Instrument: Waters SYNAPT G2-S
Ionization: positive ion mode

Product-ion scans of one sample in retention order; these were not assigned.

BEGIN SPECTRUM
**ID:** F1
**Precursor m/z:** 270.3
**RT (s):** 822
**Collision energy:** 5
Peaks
270.3 = 999
270.1 = 60
158.1 = 33
241.1 = 33
158.2 = 10
135.1 = 9
200.0 = 7
253.2 = 7
225.0 = 7
213.0 = 7
213.0 = 6
256.2 = 6
253.1 = 6
222.0 = 5
227.0 = 5
END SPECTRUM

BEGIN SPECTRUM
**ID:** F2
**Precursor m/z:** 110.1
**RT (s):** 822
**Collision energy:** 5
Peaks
110.1 = 999
84.1 = 257
110.1 = 237
84.0 = 178
109.8 = 139
END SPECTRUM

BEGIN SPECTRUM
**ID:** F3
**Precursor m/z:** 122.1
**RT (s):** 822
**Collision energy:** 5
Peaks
122.1 = 999
106.8 = 546
109.1 = 356
105.0 = 265
105.1 = 250
105.1 = 234
END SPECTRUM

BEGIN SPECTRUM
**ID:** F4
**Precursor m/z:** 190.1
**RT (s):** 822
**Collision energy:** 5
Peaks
112.9 = 999
150.1 = 975
132.0 = 950
190.1 = 901
118.0 = 877
133.0 = 853
175.2 = 779
112.1 = 658
120.0 = 658
135.1 = 634
177.1 = 634
153.1 = 584
63.3 = 560
91.0 = 560
136.1 = 512
163.1 = 463
175.1 = 463
146.1 = 414
173.1 = 414
175.2 = 414
179.9 = 390
163.1 = 366
END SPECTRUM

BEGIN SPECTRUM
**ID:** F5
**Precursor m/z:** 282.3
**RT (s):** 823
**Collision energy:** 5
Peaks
282.3 = 999
70.3 = 899
98.5 = 898
282.3 = 855
158.7 = 700
243.6 = 700
66.1 = 661
266.1 = 661
174.3 = 648
84.4 = 635
241.1 = 608
51.0 = 516
207.6 = 516
107.1 = 450
189.3 = 450
192.6 = 449
114.1 = 397
163.4 = 383
170.8 = 370
54.6 = 365
58.5 = 344
230.6 = 344
END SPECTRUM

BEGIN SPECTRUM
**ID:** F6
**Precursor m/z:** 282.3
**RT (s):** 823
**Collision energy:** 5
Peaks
282.3 = 999
214.1 = 549
121.3 = 529
142.1 = 279
173.4 = 196
115.0 = 191
282.2 = 176
177.1 = 157
250.0 = 157
259.2 = 157
136.0 = 152
74.8 = 147
97.1 = 146
68.1 = 137
183.2 = 127
100.2 = 113
265.2 = 113
172.1 = 97
222.9 = 93
110.1 = 73
247.2 = 73
198.2 = 69
END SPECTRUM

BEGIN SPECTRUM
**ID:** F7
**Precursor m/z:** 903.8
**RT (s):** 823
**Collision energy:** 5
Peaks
812.2 = 999
81.8 = 806
785.1 = 669
636.8 = 660
51.1 = 641
896.7 = 559
327.5 = 532
238.8 = 486
246.0 = 486
174.5 = 458
655.3 = 458
407.1 = 440
508.3 = 422
112.3 = 394
903.7 = 385
825.4 = 376
840.7 = 376
62.1 = 367
76.3 = 367
113.0 = 367
888.7 = 367
493.0 = 358
END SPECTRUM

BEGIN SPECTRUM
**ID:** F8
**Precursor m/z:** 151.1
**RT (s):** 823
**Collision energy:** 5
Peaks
151.1 = 999
74.8 = 721
110.1 = 523
111.1 = 396
118.0 = 297
151.1 = 273
122.1 = 198
END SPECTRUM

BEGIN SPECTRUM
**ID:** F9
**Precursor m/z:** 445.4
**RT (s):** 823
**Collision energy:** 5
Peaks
149.0 = 999
445.4 = 957
55.3 = 722
228.2 = 661
127.0 = 522
147.1 = 522
380.6 = 507
181.5 = 492
359.7 = 446
404.9 = 446
445.2 = 415
364.2 = 384
429.1 = 369
319.3 = 338
268.6 = 323
417.0 = 323
429.2 = 323
445.2 = 323
431.3 = 307
65.8 = 292
181.2 = 292
445.3 = 292
END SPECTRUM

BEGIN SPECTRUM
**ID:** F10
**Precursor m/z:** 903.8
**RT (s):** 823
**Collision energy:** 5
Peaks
903.8 = 999
894.9 = 307
664.7 = 278
750.3 = 187
479.3 = 170
524.6 = 170
903.6 = 159
695.2 = 142
903.9 = 136
72.2 = 125
481.9 = 125
543.6 = 102
490.1 = 97
750.0 = 97
542.9 = 91
672.2 = 91
739.7 = 85
807.0 = 85
229.9 = 79
244.7 = 79
434.5 = 79
END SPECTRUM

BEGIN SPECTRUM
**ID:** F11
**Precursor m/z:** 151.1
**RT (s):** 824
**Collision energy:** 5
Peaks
151.1 = 999
125.1 = 621
69.3 = 599
135.1 = 488
110.1 = 466
89.5 = 438
112.1 = 355
END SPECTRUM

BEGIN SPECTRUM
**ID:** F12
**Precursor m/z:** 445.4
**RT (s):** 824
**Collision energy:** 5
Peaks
445.4 = 999
417.7 = 440
431.3 = 299
200.1 = 226
67.0 = 208
427.3 = 171
429.4 = 159
207.0 = 147
429.1 = 147
445.3 = 140
210.3 = 110
391.7 = 110
240.7 = 104
362.0 = 104
268.0 = 92
END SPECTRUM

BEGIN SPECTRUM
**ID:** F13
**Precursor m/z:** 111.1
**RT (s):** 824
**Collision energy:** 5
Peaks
111.1 = 999
55.9 = 726
60.8 = 677
102.6 = 660
59.1 = 658
55.2 = 612
90.1 = 580
92.4 = 516
106.7 = 435
93.1 = 419
98.5 = 419
75.3 = 415
88.2 = 413
96.4 = 387
107.2 = 387
51.2 = 381
104.6 = 370
107.9 = 370
59.5 = 354
100.0 = 354
100.1 = 354
57.2 = 338
END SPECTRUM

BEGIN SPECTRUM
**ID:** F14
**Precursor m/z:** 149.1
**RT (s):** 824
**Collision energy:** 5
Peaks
58.8 = 999
95.6 = 891
111.1 = 829
149.1 = 764
122.1 = 421
108.0 = 392
138.0 = 372
111.1 = 336
127.9 = 333
110.1 = 284
149.1 = 284
149.1 = 215
136.1 = 206
124.1 = 196
84.0 = 186
96.8 = 147
96.0 = 137
END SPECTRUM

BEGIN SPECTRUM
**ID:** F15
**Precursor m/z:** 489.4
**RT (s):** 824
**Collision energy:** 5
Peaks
439.2 = 999
361.0 = 610
489.2 = 597
302.7 = 506
452.8 = 480
489.3 = 376
410.7 = 337
423.7 = 337
489.3 = 337
54.1 = 298
489.2 = 298
94.2 = 285
177.1 = 285
251.4 = 272
489.2 = 272
430.7 = 260
423.7 = 246
472.3 = 246
328.6 = 234
352.9 = 234
418.3 = 234
451.8 = 223
END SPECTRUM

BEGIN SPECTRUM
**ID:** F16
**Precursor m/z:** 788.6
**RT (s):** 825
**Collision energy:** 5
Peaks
788.6 = 999
486.8 = 344
571.0 = 332
763.1 = 285
789.0 = 285
431.2 = 249
605.6 = 249
773.8 = 238
788.5 = 238
173.2 = 226
779.4 = 226
601.8 = 214
126.8 = 202
240.1 = 202
59.0 = 190
373.2 = 190
412.8 = 190
397.3 = 178
403.5 = 178
614.7 = 178
END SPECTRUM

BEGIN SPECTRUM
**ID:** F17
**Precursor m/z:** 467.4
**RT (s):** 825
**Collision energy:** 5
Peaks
467.4 = 999
467.2 = 437
467.3 = 330
467.4 = 321
177.1 = 233
333.9 = 213
83.6 = 184
79.8 = 145
END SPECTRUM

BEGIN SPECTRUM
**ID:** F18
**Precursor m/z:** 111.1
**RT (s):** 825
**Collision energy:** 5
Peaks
111.1 = 999
70.1 = 503
67.0 = 195
END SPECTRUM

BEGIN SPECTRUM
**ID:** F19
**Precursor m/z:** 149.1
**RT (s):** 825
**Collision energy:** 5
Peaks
149.1 = 999
132.1 = 500
113.3 = 448
111.1 = 388
122.1 = 328
133.1 = 310
122.7 = 259
110.0 = 233
95.2 = 232
85.1 = 215
119.1 = 147
97.1 = 138
109.1 = 138
110.1 = 138
67.0 = 129
END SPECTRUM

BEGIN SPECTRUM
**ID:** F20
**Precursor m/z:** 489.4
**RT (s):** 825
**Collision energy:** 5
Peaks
489.2 = 999
239.1 = 976
489.4 = 317
232.8 = 305
113.0 = 280
445.0 = 220
447.4 = 220
448.4 = 220
364.3 = 207
489.2 = 207
267.0 = 195
403.0 = 183
475.2 = 183
315.2 = 171
447.4 = 171
END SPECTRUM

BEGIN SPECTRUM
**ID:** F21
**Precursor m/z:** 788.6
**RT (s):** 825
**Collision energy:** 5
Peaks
788.6 = 999
788.7 = 322
716.1 = 244
771.6 = 244
664.1 = 237
769.7 = 224
99.1 = 211
521.3 = 191
232.2 = 158
788.6 = 149
59.0 = 132
363.5 = 132
516.9 = 125
END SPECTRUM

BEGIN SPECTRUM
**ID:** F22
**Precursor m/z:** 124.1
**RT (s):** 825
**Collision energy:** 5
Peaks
124.1 = 999
111.1 = 655
112.0 = 528
83.4 = 517
90.0 = 505
77.0 = 471
85.0 = 425
86.8 = 390
52.2 = 321
57.0 = 320
62.3 = 317
93.1 = 276
118.7 = 264
87.7 = 253
64.3 = 241
68.3 = 241
70.6 = 241
111.4 = 241
74.4 = 230
86.4 = 230
89.9 = 218
84.4 = 207
END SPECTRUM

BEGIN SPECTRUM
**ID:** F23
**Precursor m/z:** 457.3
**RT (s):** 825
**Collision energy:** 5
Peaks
415.8 = 999
290.3 = 559
400.9 = 559
192.6 = 476
309.2 = 452
245.1 = 333
320.0 = 333
128.8 = 321
198.1 = 321
424.0 = 321
317.9 = 274
79.4 = 262
152.1 = 250
60.6 = 226
435.4 = 226
268.5 = 202
295.4 = 190
409.9 = 190
457.3 = 190
242.1 = 178
341.2 = 178
354.2 = 178
END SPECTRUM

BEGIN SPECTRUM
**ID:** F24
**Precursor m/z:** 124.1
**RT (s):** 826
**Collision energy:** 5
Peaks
124.1 = 999
124.1 = 655
109.0 = 262
96.1 = 206
END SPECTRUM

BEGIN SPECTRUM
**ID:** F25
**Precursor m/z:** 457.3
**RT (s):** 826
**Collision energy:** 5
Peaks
376.6 = 999
236.0 = 868
63.2 = 620
169.1 = 602
319.3 = 579
429.1 = 579
237.9 = 552
91.0 = 447
457.2 = 447
457.3 = 447
59.5 = 368
67.7 = 368
END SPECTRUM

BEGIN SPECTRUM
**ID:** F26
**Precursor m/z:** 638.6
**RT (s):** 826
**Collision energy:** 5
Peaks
638.6 = 999
119.5 = 895
568.5 = 850
210.6 = 805
266.2 = 790
94.6 = 789
229.0 = 775
632.2 = 745
437.1 = 716
173.3 = 686
111.7 = 671
330.7 = 671
105.8 = 655
288.2 = 641
169.7 = 626
265.9 = 611
555.7 = 597
200.0 = 552
433.6 = 552
76.3 = 537
178.9 = 537
321.8 = 537
END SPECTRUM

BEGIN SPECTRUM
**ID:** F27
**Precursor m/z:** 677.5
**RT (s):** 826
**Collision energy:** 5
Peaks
677.3 = 999
476.8 = 894
540.2 = 868
531.3 = 855
677.6 = 749
505.0 = 618
677.5 = 570
199.1 = 539
677.4 = 500
227.2 = 460
246.5 = 447
336.0 = 434
570.1 = 394
567.1 = 381
541.7 = 342
677.5 = 342
410.4 = 329
492.9 = 329
487.7 = 315
496.6 = 315
559.3 = 315
236.7 = 302
END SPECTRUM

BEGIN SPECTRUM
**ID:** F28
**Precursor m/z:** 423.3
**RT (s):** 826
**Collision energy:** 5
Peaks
423.3 = 999
423.3 = 132
261.6 = 117
351.2 = 107
312.5 = 70
399.2 = 70
171.1 = 57
242.0 = 57
248.7 = 55
250.0 = 55
406.5 = 55
101.9 = 47
263.1 = 47
420.5 = 47
405.3 = 45
423.4 = 45
227.7 = 42
END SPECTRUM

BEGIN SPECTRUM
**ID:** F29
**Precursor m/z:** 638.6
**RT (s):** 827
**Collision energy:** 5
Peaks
638.6 = 999
460.4 = 849
495.2 = 682
638.4 = 633
625.4 = 566
490.3 = 533
607.1 = 533
537.0 = 466
189.4 = 433
586.5 = 433
383.3 = 383
573.8 = 350
536.0 = 316
477.2 = 300
202.7 = 283
399.6 = 283
517.3 = 266
65.9 = 250
367.1 = 250
581.2 = 250
548.3 = 233
END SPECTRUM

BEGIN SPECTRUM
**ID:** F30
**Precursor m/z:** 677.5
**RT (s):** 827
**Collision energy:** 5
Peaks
677.6 = 999
677.5 = 839
677.6 = 779
677.5 = 592
398.9 = 579
64.1 = 539
392.7 = 539
542.8 = 480
492.1 = 460
543.3 = 400
669.7 = 340
677.5 = 340
677.4 = 330
END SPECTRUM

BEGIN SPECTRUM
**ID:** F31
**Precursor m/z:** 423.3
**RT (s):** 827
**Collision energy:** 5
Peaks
423.3 = 999
166.9 = 838
115.3 = 478
423.4 = 434
91.0 = 306
235.5 = 306
423.2 = 297
322.2 = 289
322.3 = 171
109.1 = 162
252.7 = 162
157.4 = 153
272.5 = 153
END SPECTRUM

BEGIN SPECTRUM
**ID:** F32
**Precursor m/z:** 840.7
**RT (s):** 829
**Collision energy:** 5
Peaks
840.7 = 999
840.7 = 486
227.2 = 476
227.5 = 180
222.2 = 170
281.3 = 165
840.3 = 146
706.5 = 116
256.4 = 97
572.8 = 87
642.1 = 82
622.7 = 73
678.7 = 73
680.7 = 73
838.1 = 73
840.8 = 73
840.5 = 68
END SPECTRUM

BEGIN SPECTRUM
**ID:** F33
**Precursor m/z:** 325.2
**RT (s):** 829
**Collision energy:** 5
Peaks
325.3 = 999
144.1 = 461
325.2 = 451
239.1 = 375
231.1 = 298
213.2 = 259
325.2 = 259
200.0 = 211
144.9 = 192
153.1 = 192
255.2 = 183
223.1 = 154
149.1 = 144
247.8 = 135
END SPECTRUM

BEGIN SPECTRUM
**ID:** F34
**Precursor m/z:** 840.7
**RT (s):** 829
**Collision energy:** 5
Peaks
840.7 = 999
227.2 = 500
840.7 = 329
272.9 = 107
680.1 = 101
539.8 = 85
838.7 = 55
414.4 = 44
351.0 = 41
597.1 = 41
840.3 = 41
END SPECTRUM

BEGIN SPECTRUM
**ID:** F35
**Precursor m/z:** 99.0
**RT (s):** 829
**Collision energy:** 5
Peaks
97.1 = 999
55.2 = 874
89.3 = 874
86.8 = 799
84.9 = 771
76.9 = 674
54.9 = 599
90.2 = 599
68.5 = 450
79.9 = 450
66.1 = 446
60.0 = 400
70.6 = 400
94.8 = 391
64.7 = 375
69.7 = 372
END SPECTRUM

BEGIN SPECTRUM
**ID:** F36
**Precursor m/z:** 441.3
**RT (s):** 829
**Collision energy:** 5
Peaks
441.3 = 999
441.3 = 190
207.9 = 169
441.4 = 141
95.1 = 121
341.6 = 118
161.2 = 110
87.8 = 107
203.0 = 101
391.8 = 101
243.7 = 93
379.9 = 93
313.6 = 87
371.2 = 87
394.7 = 76
322.7 = 68
315.2 = 65
293.3 = 62
411.0 = 59
430.7 = 59
439.3 = 59
131.7 = 56
END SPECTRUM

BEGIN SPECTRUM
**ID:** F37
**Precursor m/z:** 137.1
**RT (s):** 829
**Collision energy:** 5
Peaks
122.1 = 999
98.9 = 911
137.1 = 829
99.0 = 599
82.1 = 579
97.0 = 372
78.2 = 261
98.1 = 227
100.0 = 182
83.1 = 170
END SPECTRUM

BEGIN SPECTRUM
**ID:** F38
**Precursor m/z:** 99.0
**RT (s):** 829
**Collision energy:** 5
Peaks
98.9 = 999
84.0 = 963
END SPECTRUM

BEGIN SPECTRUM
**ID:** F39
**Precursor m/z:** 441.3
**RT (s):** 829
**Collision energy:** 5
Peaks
441.3 = 999
441.3 = 474
326.9 = 267
406.2 = 198
317.3 = 144
129.1 = 122
339.3 = 110
99.8 = 103
311.3 = 103
353.5 = 103
368.6 = 103
END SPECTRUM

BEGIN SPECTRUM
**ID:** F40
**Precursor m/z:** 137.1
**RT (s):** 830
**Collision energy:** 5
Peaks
99.0 = 999
115.0 = 723
120.0 = 617
91.0 = 532
81.0 = 426
100.0 = 422
82.0 = 383
137.1 = 319
110.1 = 317
122.1 = 298
137.1 = 298
END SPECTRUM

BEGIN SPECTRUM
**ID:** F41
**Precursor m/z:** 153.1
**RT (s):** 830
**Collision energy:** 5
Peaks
153.1 = 999
105.0 = 348
79.8 = 328
151.2 = 312
130.1 = 303
136.6 = 294
98.0 = 285
151.4 = 268
115.2 = 232
72.6 = 223
149.8 = 214
153.1 = 214
126.9 = 205
139.1 = 196
144.5 = 196
118.6 = 187
145.3 = 178
152.8 = 178
107.2 = 175
114.6 = 170
125.3 = 170
83.6 = 161
END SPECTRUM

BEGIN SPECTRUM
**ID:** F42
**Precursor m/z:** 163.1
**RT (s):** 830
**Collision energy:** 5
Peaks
163.1 = 999
163.1 = 649
55.1 = 545
138.1 = 545
66.3 = 260
57.6 = 228
75.4 = 221
163.1 = 221
101.4 = 195
105.0 = 182
END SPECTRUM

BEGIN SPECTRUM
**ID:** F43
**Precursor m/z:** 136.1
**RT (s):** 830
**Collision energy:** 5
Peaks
136.1 = 999
136.1 = 810
99.0 = 655
91.0 = 534
96.0 = 514
104.8 = 500
112.1 = 413
110.1 = 379
97.1 = 327
95.1 = 293
96.1 = 293
89.1 = 276
136.0 = 258
END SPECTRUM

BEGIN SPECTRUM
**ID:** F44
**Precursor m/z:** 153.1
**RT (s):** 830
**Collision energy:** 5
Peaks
84.1 = 999
126.1 = 949
129.1 = 699
63.9 = 667
110.1 = 599
68.0 = 524
153.1 = 500
125.0 = 475
138.3 = 475
69.0 = 425
END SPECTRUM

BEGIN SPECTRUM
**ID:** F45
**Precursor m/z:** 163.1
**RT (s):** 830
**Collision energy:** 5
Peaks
123.1 = 999
123.1 = 883
163.1 = 864
122.1 = 845
136.1 = 845
163.1 = 826
125.0 = 653
83.1 = 537
123.0 = 519
163.1 = 422
124.0 = 384
79.2 = 346
163.2 = 324
END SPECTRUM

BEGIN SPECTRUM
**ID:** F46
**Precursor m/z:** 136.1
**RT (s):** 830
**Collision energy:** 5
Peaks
136.0 = 999
121.1 = 859
71.9 = 841
136.1 = 740
95.1 = 526
81.0 = 508
136.1 = 347
109.1 = 333
122.0 = 333
95.2 = 245
END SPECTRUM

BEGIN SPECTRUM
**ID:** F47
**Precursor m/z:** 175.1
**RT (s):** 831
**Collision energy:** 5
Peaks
139.3 = 999
93.0 = 680
136.1 = 659
175.1 = 638
94.6 = 595
130.0 = 590
111.1 = 489
124.1 = 489
139.1 = 425
135.1 = 421
110.1 = 404
122.1 = 404
137.0 = 404
175.1 = 383
67.1 = 361
148.1 = 319
138.1 = 298
END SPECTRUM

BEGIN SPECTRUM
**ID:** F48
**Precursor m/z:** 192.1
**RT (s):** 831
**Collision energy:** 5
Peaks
167.1 = 999
156.1 = 638
176.5 = 611
133.1 = 555
88.0 = 554
64.4 = 527
166.1 = 500
136.0 = 416
END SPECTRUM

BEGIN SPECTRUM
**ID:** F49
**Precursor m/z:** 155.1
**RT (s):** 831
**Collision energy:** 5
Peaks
155.1 = 999
155.1 = 428
152.1 = 301
128.7 = 254
155.1 = 238
END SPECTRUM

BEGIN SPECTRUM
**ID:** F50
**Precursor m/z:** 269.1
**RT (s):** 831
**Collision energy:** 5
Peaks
269.1 = 999
241.1 = 197
158.1 = 102
184.0 = 80
257.1 = 80
255.9 = 73
233.4 = 71
269.1 = 67
225.1 = 60
123.0 = 49
65.6 = 47
167.1 = 47
225.0 = 46
269.4 = 44
255.8 = 42
149.1 = 38
226.0 = 38
227.0 = 36
225.0 = 36
137.1 = 33
69.6 = 31
269.1 = 29
END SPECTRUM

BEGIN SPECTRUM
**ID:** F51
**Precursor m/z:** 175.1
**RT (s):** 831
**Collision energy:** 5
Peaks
175.1 = 999
147.1 = 478
105.1 = 368
92.0 = 267
109.0 = 258
80.0 = 217
116.9 = 193
67.0 = 175
103.9 = 156
138.0 = 156
144.1 = 147
132.0 = 138
END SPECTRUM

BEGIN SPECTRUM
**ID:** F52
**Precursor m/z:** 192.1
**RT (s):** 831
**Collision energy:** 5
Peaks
151.1 = 999
153.0 = 843
141.4 = 733
165.1 = 688
192.1 = 644
164.1 = 577
120.2 = 488
94.4 = 466
178.4 = 422
142.9 = 400
121.0 = 395
179.3 = 377
177.1 = 355
140.0 = 333
END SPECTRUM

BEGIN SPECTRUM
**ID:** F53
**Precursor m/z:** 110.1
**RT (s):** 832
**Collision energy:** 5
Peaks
72.7 = 999
107.0 = 771
77.4 = 734
67.7 = 718
110.1 = 631
102.9 = 613
96.0 = 596
82.0 = 578
62.4 = 573
109.8 = 560
64.6 = 525
83.8 = 473
79.5 = 455
108.5 = 455
84.6 = 420
107.8 = 420
51.7 = 396
56.0 = 385
81.6 = 385
76.3 = 368
99.7 = 368
51.4 = 333
END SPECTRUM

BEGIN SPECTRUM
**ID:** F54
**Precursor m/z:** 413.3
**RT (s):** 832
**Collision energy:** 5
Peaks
413.3 = 999
298.1 = 214
297.3 = 193
173.5 = 172
330.7 = 152
340.4 = 152
196.9 = 138
343.5 = 117
54.7 = 110
370.0 = 110
268.1 = 103
368.7 = 103
164.1 = 96
END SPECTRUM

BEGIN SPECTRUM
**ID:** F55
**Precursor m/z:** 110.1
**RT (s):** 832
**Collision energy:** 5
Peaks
110.1 = 999
78.1 = 275
END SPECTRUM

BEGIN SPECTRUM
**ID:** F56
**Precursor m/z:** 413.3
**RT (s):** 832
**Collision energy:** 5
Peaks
413.3 = 999
341.2 = 272
93.3 = 109
396.0 = 91
END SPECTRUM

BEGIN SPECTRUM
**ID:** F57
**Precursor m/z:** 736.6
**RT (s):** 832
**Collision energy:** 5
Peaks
388.8 = 999
649.0 = 970
605.8 = 842
364.2 = 828
703.9 = 671
621.3 = 585
498.3 = 542
736.6 = 541
486.8 = 528
363.5 = 514
481.6 = 514
612.3 = 514
736.6 = 501
325.6 = 485
52.7 = 471
73.1 = 457
287.0 = 442
179.0 = 428
202.0 = 400
447.9 = 385
236.6 = 371
560.4 = 371
END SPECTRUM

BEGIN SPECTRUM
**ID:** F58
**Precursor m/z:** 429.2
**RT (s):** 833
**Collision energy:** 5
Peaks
254.5 = 999
429.2 = 935
429.3 = 893
211.2 = 744
255.0 = 680
295.0 = 680
299.7 = 617
311.3 = 617
387.1 = 595
354.4 = 553
208.1 = 532
313.1 = 425
89.6 = 404
208.4 = 404
288.9 = 404
189.1 = 383
182.7 = 382
194.2 = 361
337.0 = 361
344.0 = 361
89.2 = 358
328.0 = 340
END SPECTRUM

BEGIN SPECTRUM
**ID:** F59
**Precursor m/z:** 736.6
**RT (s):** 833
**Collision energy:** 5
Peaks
736.6 = 999
723.2 = 577
717.1 = 403
706.8 = 384
501.4 = 307
384.4 = 259
532.0 = 250
268.1 = 230
588.4 = 183
221.1 = 163
736.6 = 163
665.4 = 154
441.3 = 144
END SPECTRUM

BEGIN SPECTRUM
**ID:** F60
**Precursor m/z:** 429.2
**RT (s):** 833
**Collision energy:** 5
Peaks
429.2 = 999
391.1 = 872
173.8 = 574
407.9 = 553
429.3 = 446
341.0 = 404
98.0 = 340
429.6 = 340
END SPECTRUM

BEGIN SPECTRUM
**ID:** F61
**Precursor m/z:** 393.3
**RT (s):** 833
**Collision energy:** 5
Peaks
393.3 = 999
328.9 = 945
82.5 = 702
281.4 = 540
119.0 = 495
256.8 = 468
91.9 = 459
329.5 = 387
98.6 = 369
213.2 = 351
306.2 = 351
382.0 = 333
56.2 = 315
107.5 = 306
369.1 = 306
334.3 = 297
354.2 = 297
111.3 = 288
161.3 = 288
286.6 = 288
356.0 = 288
149.0 = 270
END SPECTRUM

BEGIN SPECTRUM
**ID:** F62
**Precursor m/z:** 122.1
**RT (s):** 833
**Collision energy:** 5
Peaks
74.2 = 999
122.1 = 892
84.0 = 589
116.3 = 553
72.6 = 428
120.0 = 410
85.3 = 321
65.0 = 268
101.9 = 250
END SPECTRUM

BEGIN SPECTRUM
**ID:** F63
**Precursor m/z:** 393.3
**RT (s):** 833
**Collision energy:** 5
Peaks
393.3 = 999
106.9 = 379
267.6 = 336
216.8 = 317
393.3 = 206
273.9 = 186
279.2 = 143
348.9 = 143
200.7 = 130
323.3 = 124
196.1 = 118
369.0 = 118
114.3 = 93
148.0 = 87
194.1 = 87
358.4 = 87
END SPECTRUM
